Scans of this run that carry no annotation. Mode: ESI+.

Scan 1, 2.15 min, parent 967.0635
(219.0869 0.14), (267.1038 0.09), (376.8983 0.12), (443.2966 0.06), (475.9007 0.09), (561.0635 0.08), (613.2153 0.06), (690.7060 0.08), (703.4066 0.09), (712.2172 0.05), (718.8586 0.11), (724.8188 0.07), (727.0254 0.06), (727.3845 0.10), (738.9243 0.05), (746.9106 0.07), (797.0367 0.07), (800.7449 0.10), (801.9098 0.07), (809.0181 0.14), (814.5856 0.09), (826.6005 0.06), (857.9948 0.10), (874.7578 0.05), (922.0102 1.00), (922.1072 0.08), (922.1766 0.09), (923.0021 0.13), (923.0883 0.05)

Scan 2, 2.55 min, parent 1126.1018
(110.1208 0.06), (117.9845 0.07), (138.0597 0.07), (159.8574 0.05), (188.0731 0.54), (189.0777 0.14), (197.9282 0.07), (205.0240 0.09), (205.0989 1.00), (205.1469 0.09), (206.1045 0.13), (207.1070 0.09), (227.0761 0.08), (265.0839 0.08), (326.1342 0.11), (338.1686 0.05), (422.1396 0.07), (457.7346 0.06), (464.2390 0.11), (519.1387 0.07), (568.2343 0.08), (619.2508 0.06), (631.2645 0.05), (703.3702 0.05), (713.2898 0.09), (722.1246 0.09), (790.3395 0.05), (813.2308 0.07), (832.6072 0.08), (866.8336 0.09), (888.1494 0.05), (893.8931 0.07), (903.2006 0.07), (922.0047 0.46), (923.0243 0.08), (924.0133 0.07)

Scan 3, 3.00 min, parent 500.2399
(95.0692 0.12), (101.0762 0.23), (102.0598 0.13), (110.0763 0.18), (137.0269 0.14), (150.1110 0.12), (152.0789 0.12), (156.0793 0.37), (175.0790 0.17), (185.1293 0.12), (185.1655 1.00), (186.1709 0.18), (187.1088 0.24), (213.0910 0.26), (213.1609 0.39), (216.1350 0.18), (229.1221 0.17), (230.1207 0.16), (239.1126 0.20), (241.1372 0.12), (244.0896 0.28), (249.0294 0.13), (257.1234 0.52), (259.0885 0.16), (260.2064 0.12), (276.1190 0.14), (288.1164 0.24), (301.1523 0.12), (328.1861 0.15), (355.1566 0.13), (358.1464 0.13), (377.1569 0.12), (413.2164 0.20), (432.1367 0.16), (433.2509 0.14), (498.2877 0.13)

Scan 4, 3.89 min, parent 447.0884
(68.9653 0.12), (70.0707 0.11), (85.9463 0.12), (86.1019 0.23), (102.0577 0.12), (106.0560 0.13), (110.0773 0.13), (111.0592 0.15), (113.0306 0.16), (113.0750 0.11), (125.0945 0.13), (132.8981 0.11), (140.0872 0.14), (143.0839 0.13), (152.1489 0.14), (159.0899 0.21), (167.1129 0.14), (195.0747 0.12), (201.0837 0.12), (203.0334 0.12), (211.1281 0.11), (217.0965 0.12), (229.0992 0.11), (231.1001 0.13), (251.1250 0.11), (271.0591 1.00), (289.0904 0.11), (296.1357 0.11), (306.1458 0.14), (327.2332 0.13), (338.1827 0.14), (347.1499 0.13), (376.2462 0.12), (392.1815 0.12), (412.2244 0.12), (444.2301 0.13)

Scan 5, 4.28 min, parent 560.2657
(86.1031 0.16), (102.0638 0.15), (106.0622 0.13), (119.0860 0.14), (120.0837 0.14), (127.0901 0.14), (130.0924 0.14), (136.0793 0.17), (140.0732 0.16), (149.1337 0.16), (156.0849 0.15), (166.0894 0.15), (170.0449 0.14), (182.2203 0.15), (211.1528 0.16), (218.7899 0.15), (221.1130 0.15), (223.1334 0.15), (225.1601 0.14), (228.1287 0.23), (248.1270 0.21), (256.1471 0.16), (264.2333 0.19), (321.8013 0.21), (324.1877 0.21), (329.1746 0.15), (355.2712 0.16), (361.1704 0.15), (362.2063 0.14), (372.2588 0.14), (387.2023 0.16), (391.1423 0.16), (431.1147 0.15), (460.1277 0.14), (558.2219 0.15), (560.2614 1.00)

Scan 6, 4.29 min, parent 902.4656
(166.0867 0.09), (168.0780 0.12), (177.1313 0.11), (190.0464 0.10), (204.0772 0.09), (215.1387 0.09), (226.1633 0.09), (256.0579 0.10), (357.2122 1.00), (358.2154 0.25), (359.2220 0.09), (386.2015 0.12), (462.2278 0.09), (462.2737 0.15), (470.2919 0.17), (472.3040 0.10), (480.2747 0.18), (500.3924 0.11), (514.2178 0.10), (518.2872 0.11), (535.1989 0.09), (560.2564 0.13), (631.3690 0.12), (638.3108 0.10), (644.3365 0.10), (644.8091 0.09), (649.3466 0.09), (670.3204 0.09), (756.2184 0.10), (764.9240 0.10), (801.4089 0.11), (801.8986 0.10), (802.0449 0.11), (802.3940 0.10), (837.4628 0.11), (902.4695 0.10)

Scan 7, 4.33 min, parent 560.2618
(97.0701 0.18), (102.0759 0.13), (104.0583 0.15), (126.0258 0.15), (131.0941 0.14), (133.1160 0.13), (141.8289 0.14), (174.0620 0.15), (199.1801 0.15), (200.1942 0.15), (202.0858 0.14), (215.1278 0.16), (222.1250 0.19), (233.1587 0.15), (239.0896 0.16), (273.0919 0.14), (300.1241 0.16), (300.1586 0.14), (303.1899 0.15), (318.1788 0.13), (320.2342 0.15), (324.2199 0.14), (326.2443 0.20), (327.2478 0.21), (414.2006 0.23), (427.2846 0.14), (428.2961 0.14), (428.7404 0.14), (462.2701 0.14), (480.2789 0.27), (484.2851 0.16), (492.7999 0.15), (505.2778 0.15), (515.7922 0.13), (558.2401 0.16), (560.2615 1.00)

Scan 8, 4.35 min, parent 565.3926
(85.0366 0.13), (86.1012 0.12), (103.0582 0.14), (110.0727 0.15), (115.0920 0.11), (120.0849 0.14), (130.0516 0.12), (133.0930 0.13), (145.0643 0.13), (152.1123 0.12), (154.0946 0.12), (158.1017 0.13), (159.1168 0.13), (175.1199 0.30), (177.0572 0.13), (177.1276 0.12), (177.1657 0.12), (209.1315 0.25), (213.1665 0.14), (214.0526 0.12), (251.0979 0.15), (267.2176 0.12), (276.1555 0.13), (281.1893 0.13), (300.1483 0.18), (331.1466 0.12), (360.1548 0.16), (470.2025 0.14), (505.7829 0.14), (514.2044 0.14), (536.2045 0.13), (537.7727 0.13), (546.7496 0.15), (554.3881 0.13), (563.3705 0.25), (565.3908 1.00)

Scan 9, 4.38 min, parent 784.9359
(126.0239 0.07), (213.1199 0.05), (227.1117 0.05), (238.1314 0.06), (271.0595 0.25), (272.0636 0.10), (316.1243 0.05), (337.2511 0.11), (356.2639 0.07), (449.2508 0.05), (462.2629 0.27), (463.2668 0.11), (464.2596 0.05), (471.4874 0.05), (480.2752 1.00), (481.2815 0.19), (482.2746 0.11), (483.2898 0.07), (498.2846 0.14), (499.2969 0.05), (513.3117 0.05), (515.3133 0.05), (516.2973 0.22), (518.2939 0.06), (520.2657 0.08), (522.2647 0.05), (526.2047 0.05), (532.3969 0.05), (533.3275 0.06), (536.2551 0.11), (538.2808 0.59), (538.3398 0.09), (539.2840 0.21), (540.2786 0.15), (557.3120 0.05), (741.7578 0.05)

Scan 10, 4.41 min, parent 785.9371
(120.0813 0.07), (126.0255 0.14), (182.0797 0.07), (229.1533 0.07), (271.0583 0.11), (271.1071 0.07), (319.2421 0.08), (340.4051 0.08), (402.1722 0.07), (402.2161 0.08), (450.2573 0.08), (460.4468 0.07), (462.2680 0.21), (463.2706 0.09), (463.3477 0.07), (463.9854 0.08), (477.6798 0.11), (479.2625 0.08), (480.2758 1.00), (480.3566 0.08), (481.2797 0.39), (482.2762 0.10), (484.2932 0.08), (498.2901 0.07), (499.2939 0.09), (516.2941 0.21), (520.2665 0.09), (521.2641 0.10), (536.2603 0.08), (538.2782 1.00), (539.2848 0.40), (540.2844 0.13), (612.7373 0.07), (633.3378 0.07), (676.3305 0.08), (782.9119 0.07)

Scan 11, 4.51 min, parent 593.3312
(83.0650 0.17), (120.0851 0.15), (138.0598 0.15), (163.1463 0.16), (171.1172 0.15), (173.0955 0.15), (179.9894 0.17), (187.1354 0.19), (195.1111 0.23), (211.1038 0.16), (229.1597 0.27), (255.1778 0.16), (271.1084 0.18), (273.1710 0.16), (285.0325 0.15), (294.2304 0.15), (316.0930 0.17), (337.2290 0.15), (343.1650 0.47), (344.1721 1.00), (345.1728 0.36), (346.1733 0.17), (353.2535 0.19), (433.2679 0.15), (438.2323 0.15), (468.2486 0.39), (469.2551 0.19), (508.2853 0.15), (536.2249 0.19), (545.2528 0.15), (552.2327 0.62), (553.2377 0.24), (570.2305 0.45), (572.2504 0.41), (588.2283 0.15), (593.3287 0.53)

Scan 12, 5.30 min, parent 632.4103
(100.0258 0.13), (161.1315 0.13), (165.0534 0.13), (175.1790 0.13), (177.1286 0.12), (196.1395 0.16), (199.1497 0.14), (220.1090 0.14), (221.0567 0.16), (223.1306 0.32), (223.2253 0.16), (224.1321 0.15), (231.0894 0.14), (307.1067 0.16), (319.2368 0.12), (340.6769 0.14), (355.2603 0.18), (357.2699 0.13), (372.2662 0.17), (373.2678 0.28), (374.2887 0.18), (390.2237 0.15), (391.2795 0.16), (407.0066 0.13), (417.2402 0.14), (418.2508 0.22), (427.2460 0.14), (427.7736 0.12), (431.2750 0.33), (432.2833 0.15), (439.4586 0.13), (446.2730 0.13), (502.3463 0.13), (558.6788 0.13), (589.8777 0.13), (632.4114 1.00)

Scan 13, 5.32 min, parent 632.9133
(104.0553 0.11), (113.0644 0.12), (145.1049 0.17), (152.0827 0.12), (180.0532 0.12), (189.1622 0.12), (223.0530 0.11), (225.1927 0.12), (257.0989 0.12), (264.1846 0.18), (282.1733 0.13), (341.2383 0.16), (356.3044 0.14), (373.2756 0.35), (373.3253 0.12), (374.2814 0.12), (391.2827 0.31), (392.2827 0.12), (411.2563 0.12), (419.2890 0.14), (429.1518 0.12), (431.2684 0.34), (432.2779 0.17), (437.2628 0.12), (446.2939 0.14), (447.2390 0.20), (457.2153 0.12), (472.2950 0.12), (483.2485 0.13), (550.8736 0.12), (592.2552 0.20), (605.8437 0.15), (615.3877 0.14), (615.4469 0.12), (631.3636 0.12), (632.9136 1.00)

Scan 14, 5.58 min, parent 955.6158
(123.1232 0.13), (140.0721 0.54), (322.2719 0.13), (355.2609 0.38), (356.2664 0.25), (373.2723 0.43), (374.2727 0.23), (377.3205 0.18), (378.3204 0.14), (392.2918 0.12), (395.3307 0.31), (396.3334 0.25), (413.3404 0.73), (414.3454 0.35), (431.3471 0.45), (432.3563 0.14), (441.3773 0.14), (442.3776 0.13), (493.2978 0.88), (494.2998 0.21), (511.3093 1.00), (512.3057 0.28), (513.3033 0.13), (515.7197 0.14), (529.3151 0.22), (530.3214 0.26), (540.3879 0.40), (541.3845 0.27), (547.3220 0.14), (547.3812 0.18), (548.3516 0.44), (600.4006 0.16), (632.9150 0.12), (839.6464 0.28), (875.6572 0.17), (876.6503 0.15)

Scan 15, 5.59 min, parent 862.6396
(136.0814 0.05), (140.0730 0.06), (146.0930 0.05), (202.1308 0.05), (223.1657 0.05), (227.1776 0.04), (229.1472 0.04), (263.1903 0.06), (276.1254 0.05), (280.2431 0.05), (315.2025 0.05), (347.4016 0.06), (355.2606 0.12), (356.2558 0.04), (359.0725 0.06), (366.6607 0.04), (373.2690 0.04), (374.2783 0.04), (447.2492 0.05), (449.2545 0.06), (450.2408 0.05), (450.4775 0.05), (451.3260 0.07), (453.2544 0.04), (453.2876 0.06), (454.1090 0.05), (454.2064 0.05), (454.3524 1.00), (454.4150 0.05), (455.2380 0.05), (455.3551 0.33), (455.8601 0.05), (456.2290 0.06), (456.3582 0.07), (505.2414 0.04), (847.4583 0.04)

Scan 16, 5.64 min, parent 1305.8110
(318.3834 0.12), (379.1089 0.15), (433.2177 0.12), (485.3265 0.13), (489.2346 0.34), (490.2585 0.16), (490.3140 0.14), (491.2361 0.16), (492.2396 0.14), (636.3283 0.19), (664.5444 0.15), (741.8665 0.12), (783.5578 0.12), (790.9255 0.12), (816.4927 0.11), (819.4661 0.11), (825.8803 0.14), (837.5464 0.12), (839.5634 0.34), (840.5553 0.44), (841.5709 0.39), (861.2350 0.15), (861.5485 0.31), (862.5861 0.16), (870.2364 0.14), (894.5579 0.12), (897.5206 1.00), (897.6687 0.18), (898.4147 0.13), (898.5212 0.84), (899.5258 0.30), (900.5286 0.22), (1081.7329 0.24), (1208.6482 0.14), (1227.8181 0.14), (1287.5522 0.13)

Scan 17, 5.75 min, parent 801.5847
(117.0815 0.14), (133.1114 0.17), (146.9449 0.16), (159.1217 0.17), (161.1391 0.13), (187.1120 0.14), (189.1694 0.15), (227.1149 0.16), (229.1987 0.16), (241.0793 0.15), (245.1456 0.14), (269.7973 0.13), (320.2484 0.14), (326.9637 0.17), (333.1898 0.13), (348.1397 0.13), (355.2036 0.13), (355.2616 1.00), (356.2640 0.35), (357.2818 0.71), (358.2798 0.28), (359.2786 0.14), (373.2743 0.72), (374.2690 0.39), (393.3636 0.17), (411.1880 0.14), (414.4231 0.13), (419.1875 0.13), (419.2648 0.16), (427.0504 0.13), (435.2255 0.14), (451.2716 0.15), (526.3100 0.13), (568.1107 0.13), (660.0837 0.15), (765.3969 0.18)

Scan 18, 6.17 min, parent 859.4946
(119.0881 0.11), (142.9580 0.11), (145.0739 0.09), (166.8459 0.09), (183.1122 0.13), (249.1801 0.09), (280.1304 0.10), (289.1447 0.11), (300.1793 0.10), (303.1484 0.10), (307.1870 0.10), (310.2290 0.09), (393.3164 0.09), (431.2962 0.11), (436.4886 0.09), (437.1933 1.00), (438.1950 0.43), (438.2470 0.13), (439.1838 0.10), (440.9144 0.09), (454.1986 0.10), (500.7216 0.11), (511.9261 0.11), (521.1650 0.13), (528.7527 0.11), (543.3279 0.11), (558.0684 0.09), (564.2418 0.10), (570.3446 0.09), (580.8987 0.10), (635.9828 0.11), (641.8263 0.09), (656.3356 0.10), (663.3105 0.10), (737.0507 0.10), (762.9627 0.10)

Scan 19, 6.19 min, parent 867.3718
(87.1018 0.04), (145.0522 0.03), (159.0891 0.04), (173.0858 0.03), (203.1057 0.07), (204.1067 0.03), (249.1799 0.03), (268.2615 0.04), (296.1905 0.04), (298.2192 0.04), (310.8803 0.04), (312.6914 0.04), (356.9552 0.04), (373.8411 0.03), (392.3351 0.03), (418.2071 0.03), (425.0971 0.04), (437.1886 0.07), (441.8662 0.04), (453.0848 0.04), (453.1666 1.00), (453.2786 0.04), (454.1722 0.20), (455.1745 0.13), (456.1699 0.04), (489.1263 0.03), (494.0493 0.03), (495.1766 0.04), (572.5776 0.03), (595.0838 0.03), (599.3587 0.04), (620.9875 0.03), (621.3046 0.04), (660.8651 0.03), (691.2178 0.03), (727.2845 0.04)

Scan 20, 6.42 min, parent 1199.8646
(104.1082 0.14), (215.1855 0.13), (296.0573 0.10), (374.2981 0.09), (379.2678 0.09), (386.6588 0.11), (389.9923 0.11), (404.9801 0.09), (406.2011 0.09), (413.2586 0.08), (414.2614 0.12), (415.2821 1.00), (416.2857 0.38), (417.2862 0.12), (420.1365 0.09), (423.2552 0.10), (433.2263 0.15), (433.2866 0.20), (434.2891 0.09), (516.3139 0.15), (516.3885 0.11), (517.3149 0.10), (662.3126 0.12), (701.3575 0.11), (771.4474 0.09), (773.7792 0.14), (807.5718 0.90), (807.6482 0.13), (808.5799 0.65), (809.5785 0.24), (812.1142 0.10), (812.4428 0.10), (996.1066 0.10), (997.1044 0.12), (1100.6448 0.09), (1104.3013 0.10)

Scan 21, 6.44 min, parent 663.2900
(61.0556 0.06), (71.9550 0.06), (80.9519 0.06), (85.0495 0.06), (95.0916 0.06), (109.1073 0.09), (123.0775 0.07), (123.1194 0.07), (124.1228 0.06), (135.1222 0.07), (137.1038 0.06), (140.0685 0.07), (147.1209 0.12), (155.0133 0.30), (173.0236 0.08), (179.1503 0.06), (221.0509 0.06), (229.0442 0.14), (247.0658 0.10), (263.2385 0.06), (271.0756 0.06), (291.0001 0.09), (293.2696 0.06), (320.8357 0.06), (337.2738 1.00), (338.2765 0.26), (338.3330 0.06), (343.1029 0.06), (349.1978 0.07), (429.0288 0.07), (437.1866 0.07), (438.1972 0.06), (484.2065 0.06), (492.0061 0.06), (514.1685 0.07), (660.2884 0.06)

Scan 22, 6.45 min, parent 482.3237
(45.0567 0.16), (88.0450 0.17), (98.9849 0.15), (104.1116 0.36), (122.1092 0.16), (123.0467 0.13), (125.0070 0.26), (132.0952 0.15), (133.0816 0.14), (134.9547 0.15), (135.0148 0.17), (136.1257 0.21), (162.1424 0.13), (162.9483 0.18), (170.0890 0.16), (184.0748 1.00), (184.1008 0.25), (186.0749 0.14), (200.9515 0.14), (203.1834 0.16), (204.1795 0.15), (206.1640 0.13), (207.0612 0.13), (232.1211 0.20), (240.2314 0.15), (281.0828 0.14), (283.1194 0.13), (299.2605 0.21), (313.1840 0.14), (322.3115 0.17), (337.2735 0.13), (338.2765 0.35), (345.0793 0.13), (420.3118 0.17), (436.3267 0.19), (482.3225 0.30)

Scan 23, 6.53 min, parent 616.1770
(104.1092 0.12), (121.1031 0.11), (137.0619 0.11), (159.0942 0.12), (167.9827 0.13), (184.1520 0.10), (187.0822 0.13), (207.1384 0.13), (213.2217 0.13), (277.0978 0.13), (282.2810 0.25), (283.2833 0.10), (299.1608 0.11), (315.1959 0.13), (317.1647 0.13), (337.2418 0.12), (365.1327 0.13), (367.1982 0.15), (386.2798 0.11), (445.2493 0.15), (449.1376 0.13), (459.2668 0.11), (473.1902 0.12), (473.2421 0.15), (484.2362 0.11), (519.1567 0.10), (529.1780 0.10), (541.8463 0.11), (543.1426 0.12), (557.1657 0.36), (558.1503 0.13), (558.1854 0.18), (559.1725 0.11), (571.1615 0.13), (614.1929 0.12), (616.1748 1.00)

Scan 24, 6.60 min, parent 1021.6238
(104.1094 0.18), (146.9833 0.06), (184.0740 0.08), (184.1032 0.05), (209.1140 0.05), (283.1758 0.05), (339.2802 0.05), (342.9920 0.08), (344.9644 0.05), (441.9538 0.05), (457.1514 0.05), (502.3011 0.06), (502.3292 0.10), (503.5719 0.05), (519.4369 0.05), (520.3383 1.00), (520.3974 0.07), (521.3448 0.39), (522.2626 0.06), (522.3437 0.18), (522.3782 0.07), (524.2779 0.10), (525.4525 0.05), (526.2847 0.07), (542.3176 0.22), (542.3856 0.10), (542.4612 0.06), (543.3269 0.10), (543.3875 0.05), (544.4120 0.06), (566.3031 0.05), (570.2632 0.05), (590.3215 0.05), (658.2765 0.05), (931.3680 0.05), (1019.5425 0.05)

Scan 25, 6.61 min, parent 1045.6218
(104.1118 0.21), (105.1328 0.06), (126.0993 0.04), (155.9533 0.04), (184.0847 0.08), (315.9832 0.04), (331.8269 0.04), (382.1689 0.04), (391.9850 0.04), (399.7725 0.04), (431.4571 0.04), (483.2532 0.06), (483.2925 0.07), (503.3627 0.04), (520.3383 1.00), (521.3380 0.35), (522.3478 0.10), (523.7684 0.04), (531.2421 0.05), (542.3195 0.28), (543.3203 0.16), (543.4158 0.05), (544.3355 0.18), (545.3526 0.07), (546.3485 0.06), (548.2610 0.05), (559.2852 0.04), (568.3318 0.07), (590.3108 0.05), (626.2746 0.04), (629.9612 0.04), (663.2796 0.06), (842.5073 0.04), (1040.6863 0.09), (1041.6752 0.05), (1042.6941 0.05)

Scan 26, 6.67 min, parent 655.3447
(157.0598 0.13), (184.0710 0.12), (221.0301 0.11), (249.9023 0.12), (297.1973 0.11), (320.2661 0.10), (323.2756 0.14), (329.1996 0.11), (335.0829 0.10), (367.2399 0.17), (371.1678 0.10), (380.1004 0.10), (381.2057 0.12), (389.2663 0.11), (400.8503 0.12), (414.9939 0.13), (427.1859 0.13), (453.2077 0.12), (454.3764 0.12), (460.2896 0.10), (479.3083 0.19), (479.3459 0.11), (480.3286 0.11), (513.1411 0.11), (551.2659 0.12), (558.1934 0.11), (591.1144 0.11), (599.3979 0.12), (609.4505 0.10), (614.1835 0.15), (616.1083 0.12), (616.1732 1.00), (617.1767 0.35), (617.2984 0.10), (618.1801 0.11), (650.4362 0.10)

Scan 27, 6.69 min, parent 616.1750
(97.1093 0.09), (104.0777 0.08), (104.1112 0.07), (117.0966 0.09), (130.0901 0.08), (140.0732 0.09), (146.9845 0.22), (160.9247 0.08), (163.0219 0.09), (177.0890 0.09), (184.0681 0.08), (205.2004 0.08), (242.8356 0.09), (292.1982 0.07), (306.0800 0.08), (313.2793 0.24), (359.2124 0.12), (372.1935 0.07), (406.0409 0.07), (459.2462 0.11), (460.2428 0.09), (468.3509 0.08), (498.2515 0.07), (518.3182 0.24), (519.1566 0.08), (538.2061 0.08), (556.1895 0.08), (557.1644 0.40), (558.1634 0.22), (559.1562 0.11), (610.3294 0.07), (612.0298 0.07), (613.3352 0.08), (614.1773 0.17), (614.3925 0.08), (616.1772 1.00)

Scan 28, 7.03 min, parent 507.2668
(86.1049 0.08), (91.9479 0.08), (104.1129 0.15), (110.0727 0.07), (114.0961 0.07), (125.0033 0.16), (133.0953 0.10), (140.0732 0.06), (145.1241 0.07), (153.9934 0.06), (167.0154 0.07), (176.0711 0.08), (176.9937 0.20), (184.0755 1.00), (195.0046 0.47), (196.0022 0.07), (197.0119 0.06), (206.1297 0.08), (239.2556 0.06), (240.1019 0.06), (247.2321 0.07), (251.0419 0.06), (265.2812 0.07), (269.0338 0.06), (277.2003 0.08), (295.1208 0.07), (313.2701 0.18), (314.2778 0.07), (327.2829 0.15), (333.2986 0.08), (339.2731 0.06), (365.3022 0.10), (415.2166 0.16), (433.2295 0.07), (454.8850 0.06), (507.2651 0.09)

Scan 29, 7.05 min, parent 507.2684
(86.1007 0.11), (95.0537 0.08), (104.1104 0.35), (107.0902 0.11), (109.1051 0.18), (125.0083 0.10), (129.1102 0.12), (150.0793 0.09), (155.0125 0.08), (158.0853 0.12), (160.0005 0.08), (161.1365 0.08), (165.1734 0.09), (167.9800 0.08), (176.9912 0.44), (177.0994 0.10), (184.0758 1.00), (195.0023 0.20), (218.1815 0.10), (257.2463 0.09), (269.0369 0.08), (272.1039 0.09), (281.2492 0.09), (288.0706 0.09), (293.2066 0.08), (313.2740 0.12), (314.2738 0.12), (321.1702 0.10), (326.0764 0.10), (337.2647 0.09), (339.2903 0.08), (345.1986 0.08), (353.2655 0.08), (357.2632 0.10), (415.2272 0.14), (507.2677 0.24)

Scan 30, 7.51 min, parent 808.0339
(104.1123 0.14), (104.1285 0.07), (184.0793 0.08), (218.8166 0.04), (231.1743 0.04), (284.9487 0.03), (337.1533 0.03), (360.7289 0.03), (367.2975 0.03), (384.2707 0.05), (448.5105 0.03), (453.1405 0.04), (488.2867 0.03), (496.7799 0.03), (504.3047 0.04), (524.3679 0.07), (524.4289 0.03), (525.3829 0.04), (531.2748 0.03), (538.3828 0.05), (545.0396 0.03), (546.3487 1.00), (546.4384 0.04), (547.0429 0.03), (547.3511 0.24), (548.3527 0.12), (549.3523 0.04), (676.3166 0.03), (739.4927 0.03), (805.0428 0.03), (805.0521 0.03), (805.0741 0.05), (805.5228 0.03), (805.5795 0.03), (806.2172 0.04), (806.5276 0.04)

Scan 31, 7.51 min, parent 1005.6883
(177.0495 0.04), (184.0718 0.08), (254.9556 0.04), (337.2810 0.05), (353.2362 0.04), (369.8735 0.06), (375.6996 0.05), (376.2276 0.04), (390.6799 0.05), (448.9948 0.04), (464.3077 0.04), (476.0184 0.05), (487.2742 0.04), (497.3517 0.04), (512.0750 0.05), (519.7279 0.04), (524.3126 0.05), (524.3702 1.00), (524.4493 0.05), (524.4885 0.05), (525.3763 0.60), (525.4661 0.04), (525.5253 0.05), (526.3661 0.08), (527.4107 0.04), (530.6656 0.07), (543.0412 0.04), (546.2866 0.04), (546.3527 0.23), (546.9439 0.06), (547.1624 0.05), (547.3554 0.19), (548.3419 0.04), (660.2275 0.05), (869.4990 0.04), (957.5648 0.05)

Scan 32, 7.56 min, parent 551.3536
(54.0096 0.11), (98.9929 0.12), (111.1201 0.18), (118.0688 0.12), (131.0533 0.10), (141.0230 0.16), (165.0128 0.13), (174.1206 0.11), (176.9490 0.10), (176.9992 0.13), (184.0767 1.00), (195.0056 0.17), (210.0814 0.13), (219.1048 0.11), (229.0876 0.14), (235.0926 0.11), (242.2260 0.11), (249.1960 0.11), (258.1075 0.34), (271.1445 0.12), (297.2395 0.13), (311.2560 0.25), (325.1945 0.11), (342.3187 0.12), (367.3183 0.24), (380.2908 0.15), (409.2399 0.11), (455.2121 0.15), (464.2520 0.12), (489.2862 0.18), (492.3019 0.12), (500.0417 0.13), (503.2875 0.11), (521.2517 0.11), (533.3845 0.12), (551.3530 0.75)

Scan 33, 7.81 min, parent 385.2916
(83.0922 0.11), (85.0954 0.08), (89.9313 0.07), (99.0878 0.11), (107.0945 0.11), (117.0988 0.08), (121.1031 0.08), (123.0820 0.07), (137.1365 0.18), (151.0918 0.07), (163.0880 0.08), (173.8662 0.06), (191.1059 0.08), (204.0916 0.09), (218.0762 0.08), (222.1992 0.10), (237.2309 0.08), (239.1329 0.07), (239.1606 0.09), (245.2081 0.09), (250.1980 0.07), (273.1415 0.06), (287.2788 0.11), (314.8751 0.12), (324.3284 0.42), (324.3634 0.07), (325.2697 0.09), (325.3809 0.11), (326.3334 0.08), (327.0791 0.06), (327.1582 0.06), (329.1351 0.06), (329.2902 0.07), (331.2663 0.06), (383.3127 0.07), (385.2914 1.00)

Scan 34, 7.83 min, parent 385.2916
(85.0367 0.09), (95.0926 0.06), (97.0526 0.06), (97.0682 0.07), (98.9969 0.04), (105.0718 0.07), (107.0636 0.07), (107.0899 0.08), (123.1107 0.08), (125.1370 0.07), (137.0597 0.06), (137.1388 0.07), (175.1582 0.05), (184.0686 0.07), (186.1211 0.07), (189.0396 0.05), (190.9356 0.05), (195.0556 0.06), (197.0763 0.08), (210.1217 0.05), (219.0666 0.06), (219.2019 0.04), (257.0866 0.03), (278.8678 0.07), (279.8712 0.06), (281.1096 0.05), (308.1984 0.05), (322.3117 0.04), (324.3260 0.15), (325.3200 0.04), (326.3354 0.06), (327.1762 0.04), (345.7298 0.04), (381.9595 0.04), (383.2232 0.03), (385.2906 1.00)

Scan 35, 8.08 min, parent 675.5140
(93.0242 0.11), (133.0726 0.12), (142.9510 0.11), (184.0929 0.14), (185.0813 0.12), (190.0577 0.13), (204.8136 0.14), (276.9856 0.11), (301.1275 0.12), (315.1504 0.11), (318.1322 0.11), (320.8681 0.10), (321.2402 1.00), (321.2773 0.14), (322.2396 0.36), (325.2040 0.12), (335.2144 0.11), (337.2665 0.11), (343.2174 0.12), (347.2321 0.16), (377.2689 0.81), (377.3158 0.14), (379.2782 0.13), (385.1480 0.11), (387.2966 0.11), (393.1868 0.10), (396.3188 0.12), (401.2885 0.12), (411.2048 0.11), (413.3399 0.12), (414.2133 0.11), (416.2061 0.11), (472.7108 0.13), (485.3099 0.11), (535.1720 0.13), (613.3935 0.13)

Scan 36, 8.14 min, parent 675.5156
(114.9663 0.05), (115.9702 0.05), (133.0904 0.06), (167.1441 0.06), (199.7840 0.05), (205.0782 0.06), (222.1371 0.06), (246.8732 0.05), (261.1407 0.05), (263.1974 0.07), (274.0622 0.05), (290.9223 0.05), (295.6884 0.05), (302.6990 0.05), (305.2081 0.05), (313.1140 0.05), (316.1922 0.06), (319.1872 0.07), (319.2247 0.11), (320.2261 0.06), (321.1466 0.05), (321.2395 1.00), (322.2471 0.21), (322.2856 0.06), (323.2192 0.08), (323.2565 0.06), (337.2702 0.05), (340.8756 0.05), (343.2285 0.06), (362.2796 0.06), (369.1247 0.05), (375.2413 0.05), (377.2640 0.98), (378.2693 0.15), (378.3436 0.05), (379.2729 0.08)

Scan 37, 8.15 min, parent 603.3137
(89.0138 0.12), (103.0442 0.09), (121.0682 0.14), (123.1151 0.10), (135.1489 0.09), (142.9439 0.10), (155.1131 0.10), (159.1017 0.14), (161.0283 0.11), (165.0919 0.10), (179.1611 0.11), (195.1028 0.11), (210.0900 0.09), (239.2375 0.09), (247.0610 0.09), (250.1057 0.12), (251.1277 0.11), (253.0675 0.12), (253.1150 0.14), (255.1239 0.11), (299.1301 0.09), (319.2642 0.13), (322.2475 0.11), (326.3032 0.10), (347.2432 0.10), (375.1524 0.10), (377.2706 0.13), (378.2609 0.11), (384.1344 0.10), (483.3724 0.16), (510.5154 0.11), (524.2651 0.11), (600.5314 0.10), (601.2447 0.09), (601.4006 0.10), (603.3130 1.00)

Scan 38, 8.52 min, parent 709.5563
(159.0266 0.03), (186.0777 0.03), (194.8779 0.03), (208.2587 0.03), (264.7475 0.03), (283.0024 0.03), (306.2437 0.03), (313.0294 0.03), (321.2348 0.03), (324.2702 0.03), (350.2760 0.04), (351.2483 0.04), (351.9484 0.03), (353.2655 1.00), (353.7369 0.04), (354.2687 0.20), (355.8637 0.03), (363.2779 0.03), (366.1326 0.03), (375.2450 0.04), (376.2730 0.03), (377.2647 0.07), (377.2906 0.06), (378.3278 0.03), (379.1702 0.04), (379.2808 0.82), (379.3497 0.03), (379.7754 0.03), (380.2850 0.23), (381.2855 0.05), (383.1453 0.04), (383.7253 0.03), (403.2980 0.03), (405.2925 0.03), (449.2095 0.03), (495.1242 0.03)

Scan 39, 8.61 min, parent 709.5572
(133.0885 0.07), (164.9361 0.07), (184.0738 0.08), (203.7906 0.07), (210.0841 0.07), (219.1694 0.07), (266.0849 0.08), (268.1837 0.07), (272.1206 0.08), (298.1612 0.08), (303.1451 0.07), (305.2510 0.08), (311.1436 0.09), (311.3715 0.07), (321.2418 0.07), (323.1400 0.07), (349.2256 0.08), (349.2772 0.18), (350.2136 0.13), (350.2631 0.09), (351.2511 0.66), (352.2499 0.18), (353.1677 0.09), (353.2662 0.62), (354.2705 0.38), (355.1852 0.08), (356.2611 0.08), (372.2550 0.07), (376.2852 0.08), (377.2835 0.10), (378.8461 0.08), (379.2815 1.00), (380.2849 0.18), (381.2875 0.09), (433.2885 0.08), (522.2504 0.07)

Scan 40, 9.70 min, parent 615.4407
(97.0446 0.13), (102.1301 0.16), (107.0491 0.12), (133.0862 0.10), (149.1142 0.11), (179.0571 0.13), (183.1149 0.13), (189.0858 0.09), (199.0988 0.13), (203.1355 0.11), (221.0833 0.12), (227.2018 0.12), (237.9660 0.09), (268.0891 0.09), (277.1672 0.11), (282.1367 0.11), (291.2204 0.11), (295.1071 0.11), (329.1059 0.09), (335.2175 0.12), (337.2332 0.09), (357.0643 0.09), (357.2784 0.10), (409.1590 0.09), (425.1916 0.11), (449.3312 0.11), (479.6591 0.12), (489.1880 0.09), (526.3191 0.09), (533.4619 0.13), (543.4854 0.11), (559.4497 0.11), (577.3395 0.10), (608.7686 0.15), (613.2498 0.10), (615.4442 1.00)

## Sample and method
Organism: Mus musculus
Instrument: maXis
Study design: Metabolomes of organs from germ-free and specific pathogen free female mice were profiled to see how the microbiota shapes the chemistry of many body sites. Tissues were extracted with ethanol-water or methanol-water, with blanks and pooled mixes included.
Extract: ethanol-water (9:1)
Method: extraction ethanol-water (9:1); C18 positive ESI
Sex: female
Health: healthy
Genotype: specific pathogen free
Dataset: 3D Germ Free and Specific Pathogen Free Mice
